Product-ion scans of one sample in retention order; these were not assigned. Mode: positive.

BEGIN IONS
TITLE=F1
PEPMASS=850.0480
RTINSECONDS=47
319.9422 89
330.9763 67
338.1093 76
451.9452 73
479.9962 74
543.9756 95
563.9661 72
583.9568 92
675.9980 68
808.0052 999
808.9440 98
809.0102 231
810.0162 73
850.0518 349
END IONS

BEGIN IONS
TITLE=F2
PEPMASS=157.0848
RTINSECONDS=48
105.0346 91
106.9424 116
113.9882 71
124.9759 86
140.0638 84
157.0816 999
END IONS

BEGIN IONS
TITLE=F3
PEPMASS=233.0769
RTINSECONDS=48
105.0330 58
144.0776 68
167.0266 69
171.0282 46
174.9569 54
189.0414 89
199.1614 55
207.0141 51
217.0240 77
233.0752 999
END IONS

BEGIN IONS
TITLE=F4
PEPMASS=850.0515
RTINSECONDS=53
236.9701 113
250.9065 103
319.9352 168
337.9284 118
369.9760 91
517.1027 100
523.9476 153
563.9390 103
675.9506 90
695.9838 88
807.9409 550
807.9934 999
808.9819 215
850.0449 469
END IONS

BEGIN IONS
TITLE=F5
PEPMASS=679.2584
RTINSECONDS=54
150.0468 63
163.0776 60
285.0340 41
337.0985 360
338.0280 65
338.0993 113
338.1159 139
363.1834 44
365.1343 999
366.0276 63
366.1359 398
367.1545 41
519.5545 74
597.9432 101
END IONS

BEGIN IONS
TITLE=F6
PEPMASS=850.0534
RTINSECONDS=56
175.9820 101
207.9994 101
250.8778 85
451.9600 102
452.9375 110
543.9607 96
563.9799 161
675.9113 104
676.0104 113
695.9514 106
807.8934 214
808.0105 999
809.0087 320
850.0458 500
END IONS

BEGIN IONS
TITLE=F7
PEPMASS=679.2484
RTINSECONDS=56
261.0477 91
336.9757 99
337.0277 57
337.1057 725
338.1116 201
365.0834 215
365.1367 999
366.0922 98
366.1269 116
366.1456 107
367.1223 127
369.9911 80
373.0745 82
469.0649 70
END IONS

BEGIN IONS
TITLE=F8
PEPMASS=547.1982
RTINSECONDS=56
220.0667 100
234.0896 129
285.0599 159
337.1060 999
338.0706 110
338.1047 189
338.1364 86
339.0970 113
347.1371 102
365.1163 108
387.0570 148
432.9714 154
482.1729 78
485.2924 132
END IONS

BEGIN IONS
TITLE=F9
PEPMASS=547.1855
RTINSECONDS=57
99.0846 85
233.0694 198
336.9855 63
337.0131 131
337.1027 999
338.0715 174
338.0995 320
378.9879 85
499.1558 42
528.2704 69
END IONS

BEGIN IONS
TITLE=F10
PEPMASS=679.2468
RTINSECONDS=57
235.9703 131
237.9543 91
245.0693 99
327.9529 75
337.0555 83
337.1010 574
338.1049 207
339.0786 38
339.1172 52
340.8111 34
365.1362 999
366.0574 85
366.1325 340
381.0658 52
END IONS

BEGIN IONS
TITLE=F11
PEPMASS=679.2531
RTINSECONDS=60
163.0790 41
213.0770 63
337.1075 558
338.0928 80
338.1138 87
339.1060 135
340.3143 35
365.0401 91
365.1310 999
366.1362 338
367.1272 50
396.2343 44
435.9688 40
637.1899 45
END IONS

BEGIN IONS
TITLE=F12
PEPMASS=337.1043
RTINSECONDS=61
105.0294 999
147.1594 654
301.2172 523
305.7062 333
332.3736 535
335.1970 951
335.3517 250
END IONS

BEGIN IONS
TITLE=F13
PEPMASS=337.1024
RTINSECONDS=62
337.0382 128
337.1077 999
337.3044 39
END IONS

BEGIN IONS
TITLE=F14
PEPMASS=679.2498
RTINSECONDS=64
234.0342 80
240.0944 92
337.0181 106
337.0710 132
337.1033 140
338.1007 85
365.0826 252
365.1407 999
366.1065 66
366.1390 218
367.0736 58
367.1421 107
397.1516 51
482.2531 46
END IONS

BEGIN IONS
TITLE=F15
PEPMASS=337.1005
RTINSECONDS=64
157.0858 70
337.0998 999
END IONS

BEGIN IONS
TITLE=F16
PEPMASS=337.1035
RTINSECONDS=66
97.0672 55
335.1799 93
337.0996 999
END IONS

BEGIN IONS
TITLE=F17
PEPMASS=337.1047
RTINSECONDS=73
337.0283 102
337.1015 999
337.2544 15
END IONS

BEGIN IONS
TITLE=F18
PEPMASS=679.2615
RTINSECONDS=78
259.9142 74
329.2144 30
337.0621 296
337.0936 613
338.0982 141
339.1061 87
365.0205 60
365.1345 999
366.1092 54
366.1468 314
367.1610 71
390.8805 72
481.3228 111
597.9382 64
END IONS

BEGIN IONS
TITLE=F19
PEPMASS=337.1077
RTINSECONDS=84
336.2893 49
337.1036 999
END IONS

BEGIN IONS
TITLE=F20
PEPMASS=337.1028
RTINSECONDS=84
336.9850 107
337.0370 82
337.1023 999
END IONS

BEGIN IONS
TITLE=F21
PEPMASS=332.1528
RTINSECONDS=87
105.0278 38
149.0626 999
295.2370 129
314.2742 68
315.1174 150
END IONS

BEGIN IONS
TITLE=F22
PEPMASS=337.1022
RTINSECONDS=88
313.2144 122
337.0999 999
END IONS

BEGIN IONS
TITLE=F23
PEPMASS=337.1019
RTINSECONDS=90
337.0488 226
337.0964 999
337.5008 111
END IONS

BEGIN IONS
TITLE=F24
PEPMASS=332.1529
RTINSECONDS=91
149.0611 999
150.0604 103
152.7303 33
END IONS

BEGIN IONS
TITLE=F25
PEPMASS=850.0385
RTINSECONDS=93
227.9227 93
234.9626 91
248.9191 80
403.9674 87
431.9493 102
475.1204 113
563.9816 96
583.9476 80
675.9871 156
807.8863 130
807.9985 999
808.9775 172
809.9842 106
850.0441 471
END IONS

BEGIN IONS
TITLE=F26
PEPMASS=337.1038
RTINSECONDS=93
337.0450 96
337.1062 999
END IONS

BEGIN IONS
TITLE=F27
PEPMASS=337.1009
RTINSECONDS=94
249.1616 32
337.1059 999
END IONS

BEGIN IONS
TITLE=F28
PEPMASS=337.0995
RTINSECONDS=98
219.0557 116
334.7328 21
337.1007 999
END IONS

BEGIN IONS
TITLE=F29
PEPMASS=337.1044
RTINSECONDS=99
181.0437 999
END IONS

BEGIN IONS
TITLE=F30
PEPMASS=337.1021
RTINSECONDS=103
165.0041 85
195.0646 43
331.2166 55
337.1015 999
END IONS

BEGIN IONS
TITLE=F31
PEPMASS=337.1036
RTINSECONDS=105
336.9935 109
337.0584 124
337.1051 999
END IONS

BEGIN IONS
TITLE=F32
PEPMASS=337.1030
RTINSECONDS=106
337.0163 85
337.1027 999
337.4415 86
END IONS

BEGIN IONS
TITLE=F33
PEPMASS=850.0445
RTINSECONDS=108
247.9213 129
248.9433 137
262.0021 140
299.9324 199
337.1059 172
342.9206 137
359.9407 137
367.9754 145
500.9561 156
676.0162 185
808.0068 999
809.0115 164
810.0281 175
850.0333 491
END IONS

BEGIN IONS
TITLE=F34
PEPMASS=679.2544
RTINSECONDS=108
210.0435 90
267.0500 85
315.1290 87
337.0255 48
337.1082 472
338.0901 74
338.1107 103
365.0714 54
365.1376 999
366.1192 142
367.1071 51
367.1367 64
634.2181 40
677.2814 74
END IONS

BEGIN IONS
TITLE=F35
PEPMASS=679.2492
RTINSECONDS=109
243.1097 88
337.0207 50
337.0484 49
337.1028 523
338.0931 123
338.9923 48
339.1161 51
365.0894 199
365.1343 999
366.0797 52
366.1175 304
367.1473 85
542.9476 51
639.9698 71
END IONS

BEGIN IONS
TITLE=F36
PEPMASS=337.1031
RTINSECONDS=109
210.9452 160
313.2089 80
337.1010 999
END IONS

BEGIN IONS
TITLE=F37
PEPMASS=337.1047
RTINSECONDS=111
249.0193 999
END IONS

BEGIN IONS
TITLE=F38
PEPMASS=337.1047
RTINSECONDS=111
156.3763 22
337.1036 999
END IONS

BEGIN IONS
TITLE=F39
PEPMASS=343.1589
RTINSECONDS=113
105.0357 218
163.0733 999
163.9481 66
164.0823 123
327.1086 127
END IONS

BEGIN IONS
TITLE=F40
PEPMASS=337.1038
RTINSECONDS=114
113.7313 157
307.0385 86
337.1022 999
END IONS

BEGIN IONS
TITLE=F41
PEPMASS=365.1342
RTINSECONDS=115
281.1198 75
363.2068 166
365.1307 999
END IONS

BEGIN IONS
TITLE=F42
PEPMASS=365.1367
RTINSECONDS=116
167.0346 86
167.0794 77
168.0840 106
169.0504 58
286.0578 75
304.1310 58
326.1301 50
331.1903 90
363.3804 42
365.1413 999
END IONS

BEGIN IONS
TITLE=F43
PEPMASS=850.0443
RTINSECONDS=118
216.9510 174
244.9263 193
248.8730 167
317.9432 223
321.7783 206
337.9332 157
426.1043 164
543.9223 193
584.9421 154
675.9821 269
676.9786 174
807.9284 262
808.0048 999
808.9890 262
END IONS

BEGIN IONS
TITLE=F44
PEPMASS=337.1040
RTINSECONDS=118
185.0909 112
337.1010 999
END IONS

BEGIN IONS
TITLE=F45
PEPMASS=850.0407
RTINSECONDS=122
317.9454 154
319.9223 374
373.9680 189
406.1352 150
432.7713 157
523.9363 409
543.9605 210
675.9588 265
807.9699 999
808.0055 828
809.0033 182
810.0102 206
817.9351 182
850.0463 709
END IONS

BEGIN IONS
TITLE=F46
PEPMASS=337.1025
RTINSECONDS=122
337.1036 999
337.1688 30
END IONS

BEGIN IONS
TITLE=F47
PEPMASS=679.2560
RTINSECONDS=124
236.0456 99
244.1180 62
337.0107 79
337.0427 60
337.1010 651
338.1141 123
345.0312 90
365.1364 999
366.1429 227
415.1124 73
463.1806 62
503.1329 57
597.9240 79
END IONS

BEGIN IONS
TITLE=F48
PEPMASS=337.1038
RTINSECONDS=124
303.0847 76
337.1058 999
END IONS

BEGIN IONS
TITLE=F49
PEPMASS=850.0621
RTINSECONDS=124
193.0874 163
359.9343 152
393.1947 140
419.9999 140
440.9628 186
471.9632 146
492.9753 126
655.9783 160
675.8611 200
675.9760 318
676.9905 157
807.8691 129
807.9977 999
808.9921 200
END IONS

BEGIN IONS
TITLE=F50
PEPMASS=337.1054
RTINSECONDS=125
336.2172 86
337.0218 112
337.1028 999
END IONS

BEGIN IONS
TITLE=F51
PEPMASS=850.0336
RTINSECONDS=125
248.9102 130
297.9236 135
308.9811 182
319.9355 122
359.9472 141
499.8210 119
563.9427 111
675.9712 232
676.8652 132
693.9670 113
788.1577 143
807.8961 124
807.9960 999
809.0219 193
END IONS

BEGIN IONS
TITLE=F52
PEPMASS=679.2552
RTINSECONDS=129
333.1085 92
335.1842 140
337.0417 107
337.1026 999
338.0647 169
338.1027 122
351.9327 60
365.0954 463
365.1301 977
365.1971 80
366.1218 336
367.1249 127
597.9603 95
676.4014 77
END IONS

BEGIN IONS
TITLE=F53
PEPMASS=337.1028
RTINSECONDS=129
163.1036 67
337.1022 999
END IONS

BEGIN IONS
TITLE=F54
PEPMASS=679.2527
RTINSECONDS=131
187.1103 85
331.0480 67
337.0650 116
337.1112 561
338.0880 85
338.1001 92
365.1043 529
365.1346 999
366.1164 247
366.1416 244
367.1399 113
415.2293 118
425.2021 98
533.0672 76
END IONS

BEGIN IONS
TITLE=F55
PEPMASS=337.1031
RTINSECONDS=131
100.0778 86
337.1060 999
END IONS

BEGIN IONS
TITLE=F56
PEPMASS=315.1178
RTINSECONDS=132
105.0380 111
149.0619 999
150.0621 79
194.0558 169
197.0941 39
208.0740 46
209.0553 68
209.0872 63
226.8288 65
313.1531 69
315.1165 65
END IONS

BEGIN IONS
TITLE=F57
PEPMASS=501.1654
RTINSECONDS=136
221.0835 492
226.1144 666
260.0179 159
266.7087 999
301.0791 579
321.0810 579
367.1118 753
471.1252 420
485.1694 478
486.1608 376
END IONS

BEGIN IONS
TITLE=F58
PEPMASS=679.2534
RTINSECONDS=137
113.0524 50
140.0803 55
241.8958 61
301.0460 82
333.9003 76
337.0458 82
337.1008 539
338.1065 179
339.1314 103
356.1454 63
365.0428 164
365.1378 999
366.1427 196
367.1536 111
END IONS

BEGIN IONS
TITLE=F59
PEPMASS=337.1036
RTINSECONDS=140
124.0110 806
212.1240 999
275.1148 666
END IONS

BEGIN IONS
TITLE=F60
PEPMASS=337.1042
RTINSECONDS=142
93.0698 109
337.1044 999
END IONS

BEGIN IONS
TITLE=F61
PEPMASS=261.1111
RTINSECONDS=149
221.0685 141
227.1353 232
243.1134 368
245.1349 145
261.1132 999
END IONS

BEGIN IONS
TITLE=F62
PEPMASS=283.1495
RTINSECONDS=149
111.0847 178
125.0971 264
143.1093 175
153.1349 43
177.1674 122
263.1380 188
265.1331 122
265.2373 195
267.1622 185
281.1167 152
281.1398 303
283.1454 999
END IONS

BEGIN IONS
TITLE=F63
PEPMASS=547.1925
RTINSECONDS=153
233.0086 133
233.0769 159
282.1382 73
286.0410 113
337.1056 999
338.1041 194
339.1064 115
366.1516 125
366.8437 46
417.1512 83
453.2169 69
END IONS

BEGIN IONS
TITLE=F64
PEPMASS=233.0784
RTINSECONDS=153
143.1107 60
233.0789 999
END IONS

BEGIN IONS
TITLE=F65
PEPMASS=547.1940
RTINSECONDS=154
129.0510 89
185.1156 135
194.0949 104
215.0391 116
233.0015 85
233.0779 112
273.1313 81
337.0978 999
338.0929 93
338.1180 137
388.0670 123
405.1200 79
437.2182 100
489.1592 100
END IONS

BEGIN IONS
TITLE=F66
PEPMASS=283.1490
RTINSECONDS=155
111.0790 529
127.0899 693
132.0760 423
163.1061 599
183.0736 505
189.0868 258
205.1704 658
246.2140 529
248.2440 376
249.0513 435
265.1122 517
265.1414 399
266.1566 552
281.1403 999
END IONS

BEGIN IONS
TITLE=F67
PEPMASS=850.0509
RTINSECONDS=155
176.0007 108
225.1255 104
249.8724 108
299.9275 113
319.9268 123
461.9832 123
544.9372 136
583.9883 161
636.0959 136
675.9952 125
747.9181 131
808.0061 999
809.0001 231
850.0540 309
END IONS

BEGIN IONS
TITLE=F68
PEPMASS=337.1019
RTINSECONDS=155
147.1430 15
158.0671 42
173.1310 68
233.0473 57
304.0844 42
335.1960 18
337.0989 999
END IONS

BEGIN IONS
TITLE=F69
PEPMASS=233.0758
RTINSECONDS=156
232.1252 113
233.0707 999
END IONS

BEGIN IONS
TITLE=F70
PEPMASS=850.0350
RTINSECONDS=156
169.0633 153
175.9912 126
232.9220 118
267.9975 246
287.9965 136
299.9281 118
328.9652 118
431.9479 166
567.0851 122
675.9417 162
675.9943 124
807.8969 206
808.0013 999
808.9667 269
END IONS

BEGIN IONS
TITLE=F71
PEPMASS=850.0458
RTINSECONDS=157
176.9656 84
241.1079 88
248.9055 74
317.9087 77
339.9232 85
351.9448 80
583.9555 82
603.1901 81
635.9758 95
675.9788 84
807.9990 999
808.9704 89
809.0153 228
810.0081 84
END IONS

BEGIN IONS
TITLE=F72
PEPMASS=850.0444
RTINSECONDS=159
228.9174 154
231.9983 96
245.9235 131
247.9303 93
297.8503 114
505.1144 99
563.8474 103
563.9496 119
677.0061 130
695.9921 115
807.7852 119
807.8853 148
808.0014 999
808.9962 242
END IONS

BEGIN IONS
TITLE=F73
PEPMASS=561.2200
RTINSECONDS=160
131.1077 79
205.9836 106
214.0505 96
231.0553 259
249.0654 364
285.0777 64
337.1126 71
382.1435 75
385.1490 65
387.0739 133
387.1324 999
388.1192 174
389.1506 95
466.2821 69
END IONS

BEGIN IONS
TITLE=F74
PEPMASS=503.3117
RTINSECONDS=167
89.0533 187
133.0852 553
135.0681 155
177.0915 259
177.1112 751
189.0541 155
207.0417 164
221.1401 187
265.1701 199
283.1775 202
372.2353 173
409.2071 193
465.2022 135
503.3107 999
END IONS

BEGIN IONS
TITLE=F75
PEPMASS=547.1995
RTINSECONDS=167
233.0565 104
233.0781 121
257.0972 80
265.1354 85
268.0822 91
303.0819 78
337.1105 999
338.0913 267
339.1117 114
353.1556 114
365.1344 95
404.0445 91
414.1519 125
545.2007 133
END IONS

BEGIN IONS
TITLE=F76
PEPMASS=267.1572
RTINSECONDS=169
131.0731 122
152.0394 133
159.0749 133
167.0489 122
174.0633 130
187.0737 402
188.0729 128
205.0901 156
231.1462 141
232.0782 118
249.0544 152
249.1131 999
250.1174 169
251.1391 120
END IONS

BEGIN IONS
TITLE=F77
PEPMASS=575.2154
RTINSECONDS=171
245.1011 95
250.1109 166
264.1350 112
265.1266 95
274.1712 149
286.1003 107
335.1372 95
337.1021 311
354.0511 99
365.1339 315
366.1377 197
367.1833 118
415.0928 105
575.2111 999
END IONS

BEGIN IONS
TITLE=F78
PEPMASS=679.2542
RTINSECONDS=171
181.0543 115
187.0705 67
215.0549 83
233.0756 67
241.0063 65
337.0381 75
337.1033 999
338.0943 115
340.2281 82
365.1357 889
365.2766 64
366.1331 413
444.0961 89
597.9587 61
END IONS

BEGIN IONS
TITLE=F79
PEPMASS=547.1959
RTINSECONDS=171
133.0518 137
210.0855 149
218.1114 129
229.9165 117
233.0764 131
234.0675 141
265.1057 129
327.1508 109
336.9706 111
337.0310 165
337.1027 999
338.0974 141
410.0725 119
439.1269 119
END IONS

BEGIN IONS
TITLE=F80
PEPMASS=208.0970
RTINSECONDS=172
121.0414 999
157.0438 529
END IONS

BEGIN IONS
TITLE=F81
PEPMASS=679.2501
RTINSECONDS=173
337.0742 307
337.1042 645
338.0790 136
338.1151 243
347.1330 81
349.1519 104
351.1889 110
363.1363 97
365.0450 91
365.1360 999
366.1095 104
366.1518 269
367.2034 99
491.1715 83
END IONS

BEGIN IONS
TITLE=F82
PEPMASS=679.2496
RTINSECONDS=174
177.0600 43
244.1029 45
255.1103 50
337.0997 327
338.1031 104
351.0963 51
363.1385 42
365.1364 999
366.1317 210
367.0963 39
367.1444 114
367.1793 74
413.2466 42
501.1794 45
END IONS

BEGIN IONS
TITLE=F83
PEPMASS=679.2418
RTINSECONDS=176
184.1474 78
230.1379 76
239.0674 71
264.1606 76
265.0663 64
337.1041 520
337.1688 65
338.0915 98
364.9877 92
365.1332 999
366.1462 199
430.1121 72
517.3416 66
613.3077 101
END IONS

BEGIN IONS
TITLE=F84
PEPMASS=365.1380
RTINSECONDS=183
119.0491 601
151.0431 999
165.0751 510
177.0551 428
203.0613 683
203.1127 510
243.1009 734
275.1929 561
293.0936 449
304.1325 550
347.0829 398
347.1822 418
363.1222 591
363.1667 550
END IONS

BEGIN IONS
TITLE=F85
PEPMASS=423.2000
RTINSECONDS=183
143.0130 160
163.0685 266
167.0659 999
177.0611 183
180.9864 166
188.0856 155
193.0846 232
194.0982 166
237.1078 158
255.1083 155
387.1605 280
405.0833 155
405.1804 216
421.2322 169
END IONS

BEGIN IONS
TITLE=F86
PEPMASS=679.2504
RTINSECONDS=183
113.0546 62
229.1326 74
249.1083 62
267.1500 70
335.1924 61
337.0538 65
337.1043 927
338.1093 135
357.1038 67
365.0405 75
365.1349 999
366.0781 81
366.1392 402
367.1499 103
END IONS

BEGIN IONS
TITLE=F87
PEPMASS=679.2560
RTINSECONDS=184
161.1094 58
197.0716 51
209.0648 40
212.1039 46
309.1931 42
333.0968 53
335.1530 42
337.0352 50
337.1115 235
338.0913 88
365.1338 999
366.1398 246
367.1479 49
381.1808 52
END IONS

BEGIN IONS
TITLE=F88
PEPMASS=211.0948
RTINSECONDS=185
105.0370 190
149.0609 340
150.0590 65
168.0354 40
209.0936 25
211.0939 999
END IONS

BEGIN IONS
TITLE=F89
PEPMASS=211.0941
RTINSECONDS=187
95.0850 28
100.0451 26
105.0271 20
110.1108 32
121.1000 24
135.1201 35
149.0631 142
152.1644 25
167.0695 21
175.1460 117
178.0568 21
193.1635 60
194.1657 48
211.0932 999
END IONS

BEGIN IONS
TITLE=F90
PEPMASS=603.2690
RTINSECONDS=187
209.0508 33
227.0591 255
228.0667 51
245.0681 228
263.0807 413
264.0851 37
415.1612 999
416.1650 294
417.1560 46
433.1754 60
END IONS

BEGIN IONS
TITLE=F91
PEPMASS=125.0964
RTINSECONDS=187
84.9643 237
97.0975 96
107.0804 198
125.0980 999
END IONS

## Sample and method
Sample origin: Homo sapiens
Mass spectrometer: maXis
Preparation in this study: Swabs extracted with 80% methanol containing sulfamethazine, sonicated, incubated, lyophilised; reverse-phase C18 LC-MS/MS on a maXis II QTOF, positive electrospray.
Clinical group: deceased
Extract: 80% methanol
Treatment: decomposition of donor body outdoors
Method: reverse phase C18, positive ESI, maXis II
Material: skin swab
Data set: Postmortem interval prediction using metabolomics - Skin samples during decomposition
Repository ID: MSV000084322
